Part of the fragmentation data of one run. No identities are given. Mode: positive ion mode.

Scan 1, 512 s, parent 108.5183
86.5079(100)

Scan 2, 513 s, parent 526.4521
90.0542(15)
162.9046(12)
184.1388(30)
190.9034(25)
210.1522(12)
226.2148(5)
242.1751(30)
249.8030(16)
258.1428(27)
258.1708(57)
262.8564(15)
272.1513(11)
326.8536(4)
354.3473(17)
355.3436(25)
362.8679(11)
373.0280(4)
447.9505(13)
472.3175(4)
478.8534(7)
491.4255(15)
509.0292(15)
523.3107(10)
523.6031(15)
523.8553(15)
524.4218(12)
526.4474(100)

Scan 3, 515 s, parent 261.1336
178.0796(7)
215.8923(9)
242.1332(3)
261.1326(100)

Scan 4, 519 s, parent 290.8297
205.0726(65)
267.9068(47)
283.9167(100)
289.1223(95)

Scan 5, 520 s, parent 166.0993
124.0866(38)
166.0996(100)

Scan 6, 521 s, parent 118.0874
88.0087(16)
118.0855(100)

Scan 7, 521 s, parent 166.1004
124.0862(14)
125.0692(15)
125.0920(22)
166.0983(100)

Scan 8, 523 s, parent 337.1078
162.9058(7)
169.0408(23)
284.0366(7)
292.1186(17)
335.2094(11)
335.2572(19)
337.1053(100)

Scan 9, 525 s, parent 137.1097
137.0747(17)
137.1067(100)
137.1792(10)

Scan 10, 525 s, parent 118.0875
117.1132(19)
118.0843(100)
118.1232(24)

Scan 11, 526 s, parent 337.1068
142.1295(19)
156.1810(20)
164.9650(17)
180.8712(14)
203.1266(10)
220.9424(13)
266.0946(19)
273.2141(12)
335.2224(20)
335.2567(18)
337.1047(100)

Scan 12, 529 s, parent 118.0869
118.0859(100)
118.1098(20)

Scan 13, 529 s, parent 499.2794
180.9154(100)
184.8978(73)
193.0857(84)
302.8164(60)
326.8881(20)
331.1230(88)

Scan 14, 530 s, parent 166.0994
123.0986(35)
124.0879(44)
149.0730(23)
166.1017(100)

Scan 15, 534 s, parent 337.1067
109.1043(22)
213.1768(6)
266.0966(4)
299.1512(22)
311.1622(9)
315.7337(15)
324.2447(14)
326.7531(18)
335.1942(24)
337.1089(100)

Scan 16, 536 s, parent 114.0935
113.0699(19)
114.0927(100)

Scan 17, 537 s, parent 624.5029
91.0537(6)
107.0840(4)
109.1033(5)
122.0804(3)
140.0666(4)
142.0800(4)
148.1241(5)
165.1131(3)
167.9849(4)
173.1339(3)
190.9017(4)
191.8991(4)
196.1354(3)
199.1459(4)
203.1372(3)
209.9144(4)
220.1807(4)
241.9233(3)
286.0467(3)
308.2196(13)
318.2161(4)
334.2760(13)
338.2372(4)
349.1786(4)
358.2852(6)
371.1592(3)
376.2948(6)
402.3376(4)
540.0316(3)
555.2811(5)
558.0219(3)
602.8356(3)
604.6083(4)
621.5017(4)
622.0302(25)
624.5011(100)

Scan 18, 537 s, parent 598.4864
91.0536(19)
104.0704(27)
109.1004(29)
117.0927(24)
161.1282(10)
179.1418(36)
184.8899(20)
226.0927(27)
232.0853(24)
239.1404(13)
264.2020(28)
288.0953(20)
313.2709(24)
334.2773(28)
350.2679(38)
352.2821(16)
367.7471(14)
543.2858(18)
559.5054(27)
581.4686(20)
595.4812(23)
596.4680(17)
598.4921(100)

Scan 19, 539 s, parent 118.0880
117.0689(20)
117.5228(16)
118.0849(100)

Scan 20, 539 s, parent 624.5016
99.0799(3)
107.0888(3)
117.0948(4)
128.0882(4)
133.0909(3)
137.1248(4)
181.0000(3)
190.9024(15)
208.9176(6)
246.9173(4)
278.2030(3)
283.1578(3)
284.8202(5)
301.1402(3)
301.1764(3)
308.2255(11)
309.2286(5)
312.2691(3)
327.1479(4)
330.0146(3)
330.3098(3)
339.2412(3)
360.2099(3)
395.2053(3)
402.3338(5)
403.3461(3)
404.8608(3)
432.3585(3)
435.9794(5)
477.9934(6)
478.9583(3)
488.9711(3)
586.9543(3)
589.5266(3)
622.0315(12)
624.4985(100)

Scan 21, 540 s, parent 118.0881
117.0987(45)
118.0842(100)
118.1247(24)

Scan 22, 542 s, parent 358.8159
89.0363(16)
163.0904(22)
190.9029(100)
190.9308(17)
191.0790(19)
208.9144(17)
209.9057(23)
218.0865(20)
338.8620(8)
339.2300(20)
357.1838(21)
357.2927(26)

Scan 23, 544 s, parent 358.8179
117.9694(53)
190.8992(100)
192.8900(53)
208.9068(66)
208.9776(48)
357.2169(30)

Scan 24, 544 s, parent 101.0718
100.0794(10)
101.0712(100)
101.2995(3)

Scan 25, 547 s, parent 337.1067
162.9043(31)
190.9200(5)
209.1559(26)
209.2610(13)
230.0602(6)
256.9906(35)
335.2387(24)
337.1076(100)

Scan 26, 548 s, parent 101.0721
100.5072(20)
101.0706(100)
101.0971(16)

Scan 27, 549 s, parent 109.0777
100.0151(17)
109.0769(100)

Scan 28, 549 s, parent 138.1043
97.0743(11)
138.1018(100)

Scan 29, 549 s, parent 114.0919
113.0732(25)
114.0920(100)
114.1315(31)

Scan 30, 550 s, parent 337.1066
103.0756(18)
131.0594(12)
152.0201(10)
165.0928(5)
196.9560(18)
283.1173(16)
335.2231(11)
335.3163(2)
335.3689(4)
337.1037(100)

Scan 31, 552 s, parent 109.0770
109.0780(100)

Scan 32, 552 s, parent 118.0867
100.0756(23)
118.0860(100)

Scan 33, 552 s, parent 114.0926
111.5159(18)
114.0897(100)

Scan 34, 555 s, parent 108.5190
108.0536(100)

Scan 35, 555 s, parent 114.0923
110.5113(15)
114.0922(100)

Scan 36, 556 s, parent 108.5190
108.0826(100)

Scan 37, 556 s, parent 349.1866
199.1122(10)
252.8714(8)
300.8379(5)
323.1559(6)
347.2323(8)
349.1820(100)

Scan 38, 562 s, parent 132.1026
86.0952(91)
111.0197(8)
115.9616(16)
132.1040(100)

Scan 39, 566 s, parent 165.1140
97.0784(29)
124.0888(100)

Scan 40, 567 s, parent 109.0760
109.0768(100)

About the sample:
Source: Homo sapiens
Mass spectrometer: maXis
Extract: ethanol-water 1:1
Method: C18 reverse phase, ESI positive, maXis
Clinical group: healthy
Material: facial skin swab
Study: Shiseido skin samples
Repository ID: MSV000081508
